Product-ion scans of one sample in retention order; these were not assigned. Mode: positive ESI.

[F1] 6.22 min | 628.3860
- intense [>30%]: 317.174
- moderate [5-30%]: 120.955	257.753	313.244	316.761	318.183	319.175	335.186	336.188	612.874

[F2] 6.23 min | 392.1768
- intense [>30%]: 136.922	149.028	154.931	190.957	351.149	369.157	371.187	387.174	388.168
- moderate [5-30%]: 216.937

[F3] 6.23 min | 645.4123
- intense [>30%]: 317.176
- moderate [5-30%]: 120.960	136.921	197.223	208.962	351.136	355.136	369.157	369.324	372.172

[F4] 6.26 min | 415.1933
- intense [>30%]: 136.922	141.980	146.062	154.932	172.936	190.958	287.956	335.168	369.165	387.169

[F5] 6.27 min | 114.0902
- intense [>30%]: 114.091
- moderate [5-30%]: 77.094

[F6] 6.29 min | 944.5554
- intense [>30%]: 339.158
- moderate [5-30%]: 312.213	320.185	340.154	341.149	357.161	633.339	634.345	650.318	650.390

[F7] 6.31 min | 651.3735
- intense [>30%]: 339.157
- moderate [5-30%]: 142.934	214.855	292.889	340.160	351.273	355.136	356.130	357.185	380.227

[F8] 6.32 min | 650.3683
- intense [>30%]: 339.156
- moderate [5-30%]: 197.229	260.865	274.894	292.891	318.183	331.230	340.157	341.156	607.380

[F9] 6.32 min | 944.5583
- intense [>30%]: 339.159	340.164
- moderate [5-30%]: 208.968	319.176	335.205	613.367	633.342	634.345	655.330	667.316

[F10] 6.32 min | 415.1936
- intense [>30%]: 154.932	208.969	253.181	264.131	317.157	333.135	351.012	369.157	387.192	392.158

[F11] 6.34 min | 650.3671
- intense [>30%]: 339.156
- moderate [5-30%]: 142.939	245.185	274.887	292.889	337.111	340.163	341.156	357.168	591.396

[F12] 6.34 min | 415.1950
- intense [>30%]: 85.105	369.160	370.166	387.170
- moderate [5-30%]: 132.043	164.072	192.887	333.143	373.112	392.172

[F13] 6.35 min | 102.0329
- intense [>30%]: 79.017	88.023	90.525	99.531
- moderate [5-30%]: 88.713	88.912	91.161	93.822

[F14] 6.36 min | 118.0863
- intense [>30%]: 118.086
- moderate [5-30%]: 113.962

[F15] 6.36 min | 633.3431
- intense [>30%]: 339.162
- moderate [5-30%]: 142.939	160.950	317.181	340.156	341.165	362.082	364.824	426.151	593.369

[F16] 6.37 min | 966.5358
- intense [>30%]: 278.873	318.795	339.158	340.265	341.160	493.044	542.996	653.296	655.331	656.332

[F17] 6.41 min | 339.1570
- intense [>30%]: 142.936	331.781	337.102	339.162
- moderate [5-30%]: 151.098	204.979	309.004	337.265

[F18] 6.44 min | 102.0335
- intense [>30%]: 88.023	97.033
- moderate [5-30%]: 79.017	88.048	88.086	100.032

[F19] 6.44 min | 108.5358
- intense [>30%]: 96.013	98.513
- moderate [5-30%]: 97.511	98.382	98.449	98.631	99.763	105.015

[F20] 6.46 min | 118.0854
- intense [>30%]: 118.085
- moderate [5-30%]: 99.947

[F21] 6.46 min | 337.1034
- intense [>30%]: 97.063	118.089	157.049	212.994	275.153	291.123	307.067	309.137	314.142	337.108

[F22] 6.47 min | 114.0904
- intense [>30%]: 114.089
- moderate [5-30%]: 75.039	103.509

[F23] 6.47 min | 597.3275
- intense [>30%]: 517.368	518.379
- moderate [5-30%]: 140.075	245.151	267.193	272.122	343.216	381.131	414.045	519.364

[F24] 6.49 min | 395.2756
- intense [>30%]: 395.277
- moderate [5-30%]: 105.036	157.079	219.784	233.016	265.250	275.147	276.191	308.089	311.118

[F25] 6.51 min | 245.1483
- intense [>30%]: 245.149
- moderate [5-30%]: 185.978	202.195	203.189
- faint [<5%]: 105.080	110.107	183.169	215.111	215.131	220.197

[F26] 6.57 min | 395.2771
- intense [>30%]: 395.278
- moderate [5-30%]: 101.061	161.020	168.045	206.896	259.143	328.134	329.168	339.157	363.089

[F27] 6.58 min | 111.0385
- intense [>30%]: 79.019	82.021	87.007	91.026	96.008	97.029	98.012	99.014	102.032	109.019

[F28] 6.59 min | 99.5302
- intense [>30%]: 87.003	95.870	97.032

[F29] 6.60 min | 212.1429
- intense [>30%]: 212.141
- moderate [5-30%]: 75.069	91.052	109.104	119.048	149.939	161.076	170.096	195.121	196.830

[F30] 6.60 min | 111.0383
- intense [>30%]: 79.018	87.003	88.020	88.998	96.012	97.012	97.028	99.016	100.956	106.030

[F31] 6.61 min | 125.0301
- intense [>30%]: 89.939	92.032	106.992	125.028

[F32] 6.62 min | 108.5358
- intense [>30%]: 86.003	90.942	96.009
- moderate [5-30%]: 97.966

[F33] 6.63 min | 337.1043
- intense [>30%]: 316.141	319.282	337.103
- moderate [5-30%]: 250.024	257.144	274.117	275.112	289.125	293.172	314.138

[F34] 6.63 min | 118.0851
- intense [>30%]: 118.087
- moderate [5-30%]: 100.028

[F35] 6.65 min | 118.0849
- intense [>30%]: 118.087
- moderate [5-30%]: 89.759	99.950

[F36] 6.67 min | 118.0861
- intense [>30%]: 118.085
- moderate [5-30%]: 107.515

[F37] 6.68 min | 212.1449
- intense [>30%]: 97.101	98.035	149.013	163.042	170.960	189.098	193.129	212.147
- moderate [5-30%]: 107.085	167.037

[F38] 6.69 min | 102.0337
- intense [>30%]: 79.017	80.012	88.026	97.026

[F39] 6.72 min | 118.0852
- intense [>30%]: 118.086
- moderate [5-30%]: 84.368	84.605	100.439	101.058	109.310

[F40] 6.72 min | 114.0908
- intense [>30%]: 114.090
- moderate [5-30%]: 94.960	96.079	97.063

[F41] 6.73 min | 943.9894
- intense [>30%]: 257.147	296.000	347.186	455.273	471.125	527.241	645.974	656.741	911.912	943.998

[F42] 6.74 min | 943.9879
- intense [>30%]: 278.844	393.163	513.068	641.128	747.363	811.311	815.399	829.573	906.033	943.986

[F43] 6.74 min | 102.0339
- intense [>30%]: 88.022
- moderate [5-30%]: 79.014	79.092	91.024	97.029	100.029
- faint [<5%]: 88.918

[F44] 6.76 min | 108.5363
- intense [>30%]: 87.005	90.942	90.956	96.009
- moderate [5-30%]: 98.033

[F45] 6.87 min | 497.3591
- intense [>30%]: 177.109	183.172	201.005	281.211	282.243	300.949	323.920	370.215	390.251	391.116

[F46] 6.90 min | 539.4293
- intense [>30%]: 281.209
- moderate [5-30%]: 281.043	281.166	281.914	282.212	359.225	373.229	395.975	445.256	489.507

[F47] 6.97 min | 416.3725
- intense [>30%]: 132.102	311.294	312.295	416.371
- moderate [5-30%]: 114.090	150.115	197.042	311.339	343.109	396.315

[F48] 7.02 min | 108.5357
- intense [>30%]: 86.003	87.001	89.011	98.014
- moderate [5-30%]: 98.852

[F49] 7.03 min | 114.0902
- intense [>30%]: 113.960	114.091

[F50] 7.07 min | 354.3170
- intense [>30%]: 132.982	147.081	263.240	288.919	301.257	313.314	331.159	331.297	332.151	348.143

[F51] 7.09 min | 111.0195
- intense [>30%]: 87.005	90.008	91.024	96.013	99.013	107.023
- moderate [5-30%]: 99.978	108.949	109.028

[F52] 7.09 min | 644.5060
- intense [>30%]: 89.057	133.112	278.223	337.108	353.117	627.440	644.513
- moderate [5-30%]: 357.054	420.812	456.297

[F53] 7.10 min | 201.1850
- intense [>30%]: 83.047	89.057	158.964	177.976	179.102	184.966	201.183
- moderate [5-30%]: 130.967

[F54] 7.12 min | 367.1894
- intense [>30%]: 142.936	244.004	365.137	367.190
- moderate [5-30%]: 89.925	202.018	207.116	257.148	288.085	343.102

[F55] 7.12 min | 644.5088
- intense [>30%]: 132.107	198.107	227.192	267.093	367.185	426.313	644.517
- moderate [5-30%]: 379.124	397.091	445.410

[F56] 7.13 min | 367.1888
- intense [>30%]: 142.935	367.188
- moderate [5-30%]: 141.964	158.183	178.019	195.010	226.083	235.011	310.211	333.102

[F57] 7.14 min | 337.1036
- intense [>30%]: 90.977	131.991	139.995	205.067	255.131	295.218	296.172	304.686	319.290	337.103

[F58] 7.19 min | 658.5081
- intense [>30%]: 133.083	658.505
- moderate [5-30%]: 146.115	166.123	316.107	377.271	502.964	545.050	611.041	641.476

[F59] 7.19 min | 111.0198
- intense [>30%]: 98.507	99.507	99.533	108.520	108.536	109.516

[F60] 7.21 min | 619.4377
- intense [>30%]: 619.438
- moderate [5-30%]: 99.044	140.073	283.189	290.147	328.210	370.196	540.437	552.147	616.473

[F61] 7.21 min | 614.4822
- intense [>30%]: 133.085	614.483
- moderate [5-30%]: 76.895	177.112	273.699	415.264	509.409	597.451	597.810	598.452

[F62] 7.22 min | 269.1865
- intense [>30%]: 211.205	229.216	247.226
- moderate [5-30%]: 83.085	89.058	95.083	109.100	211.060	212.210	230.219

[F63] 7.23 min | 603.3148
- intense [>30%]: 273.178	603.318
- moderate [5-30%]: 152.187	274.186	280.213	285.167	325.249	356.235	364.231	384.656

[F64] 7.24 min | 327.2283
- intense [>30%]: 303.185	327.230
- moderate [5-30%]: 267.161	268.169	269.199	285.284	287.090	311.301	321.196	325.270

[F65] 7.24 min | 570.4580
- intense [>30%]: 89.060	133.086	211.051	227.238	303.126	343.223	553.440	570.453
- moderate [5-30%]: 286.091	315.108

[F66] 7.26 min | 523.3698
- intense [>30%]: 273.180	523.370
- moderate [5-30%]: 89.062	168.040	170.903	177.107	274.178	275.184	505.370	509.406

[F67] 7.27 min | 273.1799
- intense [>30%]: 273.180
- moderate [5-30%]: 84.090	107.073	111.122	136.125	213.213	229.226	230.218	231.222	271.231

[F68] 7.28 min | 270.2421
- intense [>30%]: 211.204	229.217	247.226
- moderate [5-30%]: 95.084	109.100	117.091	193.191	212.207	230.219	248.228

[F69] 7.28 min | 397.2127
- intense [>30%]: 96.924	131.086	181.998	192.067	195.127	284.751	344.410	354.287	395.256	397.218

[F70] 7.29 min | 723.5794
- intense [>30%]: 267.163	285.170	285.281	303.185	397.210	495.294	495.375	497.061	513.373	721.470

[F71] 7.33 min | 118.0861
- intense [>30%]: 118.085
- moderate [5-30%]: 108.015

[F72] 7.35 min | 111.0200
- intense [>30%]: 77.998	79.016
- moderate [5-30%]: 100.065

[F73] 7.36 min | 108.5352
- intense [>30%]: 86.005	87.005	98.016

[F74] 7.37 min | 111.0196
- intense [>30%]: 87.003	88.022	92.938	96.011	97.009	97.030	100.014	106.014	109.016
- moderate [5-30%]: 98.921

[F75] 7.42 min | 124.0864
- intense [>30%]: 107.071	124.085

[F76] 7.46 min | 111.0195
- intense [>30%]: 85.973	87.004	88.024	97.015	99.012	109.022
- moderate [5-30%]: 106.014

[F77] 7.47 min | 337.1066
- intense [>30%]: 161.031	163.106	164.116	196.919	224.120	276.863	311.192	328.873	335.227	337.104

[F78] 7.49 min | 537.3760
- intense [>30%]: 327.197	535.459	537.371
- moderate [5-30%]: 97.030	107.961	133.090	158.974	177.115	247.110	277.098

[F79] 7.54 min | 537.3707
- intense [>30%]: 124.087	192.106	201.036	285.167	393.260	448.045	465.348	471.117	515.097	537.375

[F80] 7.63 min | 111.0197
- intense [>30%]: 87.001	90.007	97.005	97.026	107.126	109.017
- moderate [5-30%]: 104.078

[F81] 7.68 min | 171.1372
- intense [>30%]: 171.135
- moderate [5-30%]: 127.974	131.934	133.928	148.972
- faint [<5%]: 130.965

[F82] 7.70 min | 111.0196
- intense [>30%]: 90.006	98.512	99.012	99.521	100.509	108.517
- moderate [5-30%]: 97.142	97.230	100.483	108.590

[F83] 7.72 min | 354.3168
- intense [>30%]: 131.088	331.300	332.302
- moderate [5-30%]: 117.072	165.921	167.183	187.105	285.180	303.202	349.310

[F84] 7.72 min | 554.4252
- intense [>30%]: 177.112	179.094	181.205	277.206	298.169	364.712	413.277	450.780	546.365	554.423

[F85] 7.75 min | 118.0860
- intense [>30%]: 118.084	118.106
- moderate [5-30%]: 118.156

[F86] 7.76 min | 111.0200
- intense [>30%]: 88.023	92.944	96.011	97.010	97.034	98.033	99.010	109.017	111.021
- moderate [5-30%]: 91.028

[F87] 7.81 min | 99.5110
- intense [>30%]: 74.941	88.002	99.509

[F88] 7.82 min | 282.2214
- intense [>30%]: 282.222
- moderate [5-30%]: 82.942	111.115	133.099	134.105	242.246	243.033	247.257	263.240	264.910

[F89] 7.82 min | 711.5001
- intense [>30%]: 89.060	133.084	167.011	188.096	377.191	377.218	385.186	673.455	680.474	711.499

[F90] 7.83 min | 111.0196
- intense [>30%]: 88.004	98.004	109.019

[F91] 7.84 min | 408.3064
- intense [>30%]: 250.179
- moderate [5-30%]: 133.060	159.993	181.071	196.120	236.165	248.155	266.161	276.162	355.872

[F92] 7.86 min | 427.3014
- intense [>30%]: 171.965	186.958	199.146	281.820	385.198	425.278	427.302
- moderate [5-30%]: 175.110	248.036	381.299

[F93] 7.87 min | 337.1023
- intense [>30%]: 95.090	230.251	263.236	275.247	294.236	294.734	295.146	303.251	303.310	337.103

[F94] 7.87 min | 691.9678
- intense [>30%]: 133.083	177.118	184.895	231.120	395.283	413.257	665.970	681.388	683.465	690.396

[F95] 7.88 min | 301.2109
- intense [>30%]: 258.249	301.210
- moderate [5-30%]: 123.120	240.241	241.244	257.240	259.256	260.250	261.080	276.260

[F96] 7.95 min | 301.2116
- intense [>30%]: 258.255	301.210
- moderate [5-30%]: 162.903	174.156	257.249	259.272	260.262	277.332	283.270	286.151

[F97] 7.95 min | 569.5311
- intense [>30%]: 569.530
- moderate [5-30%]: 157.127	199.129	243.147	296.199	309.186	314.769	320.256	353.300	373.297

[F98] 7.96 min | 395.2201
- intense [>30%]: 169.027	199.041	243.089	261.112	313.171	336.010	367.199	372.199	374.199	395.223

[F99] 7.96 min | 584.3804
- intense [>30%]: 166.088	297.237	319.172	321.987	327.226	569.438	573.385	581.904	582.404	584.380

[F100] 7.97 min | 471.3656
- intense [>30%]: 471.365
- moderate [5-30%]: 142.891	191.005	283.082	287.151	327.227	429.272	430.038	467.361	469.177

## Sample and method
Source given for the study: Homo sapiens
MS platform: maXis
Study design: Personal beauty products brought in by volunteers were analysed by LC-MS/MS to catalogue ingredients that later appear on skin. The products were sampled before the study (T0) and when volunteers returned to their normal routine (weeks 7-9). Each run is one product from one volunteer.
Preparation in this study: Products extracted in 50:50 ethanol/water, dried, resuspended with internal standards (fluconazole, amitriptyline); UPLC C18 column, maXis Q-TOF, positive ESI, data-dependent MS/MS, m/z 80-2000.
Method: UPLC-Q-TOF maXis positive mode
Material: personal beauty product
Dataset: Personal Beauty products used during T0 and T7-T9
